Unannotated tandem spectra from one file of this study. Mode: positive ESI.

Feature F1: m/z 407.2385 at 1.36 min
{323.1962, 999}
{92.0280, 579}

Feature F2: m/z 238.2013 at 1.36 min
{215.1255, 999}
{238.2014, 796}
{216.1292, 100}

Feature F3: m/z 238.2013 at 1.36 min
{192.9619, 999}
{79.0219, 953}
{218.0719, 845}
{188.0700, 805}
{59.0498, 775}
{193.9698, 729}
{92.0274, 495}
{193.1438, 455}

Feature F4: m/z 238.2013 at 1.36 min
{192.9625, 999}
{59.0499, 537}
{79.0216, 391}
{117.0911, 280}

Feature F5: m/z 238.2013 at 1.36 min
{192.9620, 999}
{193.9699, 563}
{92.0254, 526}
{79.0217, 321}
{117.0907, 311}

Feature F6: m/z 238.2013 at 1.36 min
{192.9616, 999}
{193.9697, 457}
{61.0114, 421}
{79.0216, 330}

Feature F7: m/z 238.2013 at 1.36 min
{192.9625, 999}
{59.0499, 492}
{79.0216, 444}
{193.9702, 375}
{92.0282, 354}

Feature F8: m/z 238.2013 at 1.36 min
{192.9622, 999}
{193.9700, 399}
{92.0273, 395}
{79.0216, 374}
{59.0498, 368}

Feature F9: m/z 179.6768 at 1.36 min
{179.6768, 999}

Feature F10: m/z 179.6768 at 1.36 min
{101.0032, 999}
{117.0029, 102}
{116.0052, 80}
{118.0015, 79}
{120.0000, 69}
{140.0101, 57}
{118.9992, 36}
{147.0052, 34}
{102.0075, 34}
{79.0216, 31}
{148.0032, 20}
{126.0085, 19}
{107.9975, 18}
{129.0055, 18}
{127.0070, 17}
{141.0083, 16}
{92.0280, 15}
{128.0045, 14}

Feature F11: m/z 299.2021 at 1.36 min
{297.1956, 999}
{295.1803, 868}
{296.1836, 181}
{291.0861, 149}
{292.0894, 24}
{299.2021, 23}

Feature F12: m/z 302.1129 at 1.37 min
{302.1126, 999}
{301.1054, 104}
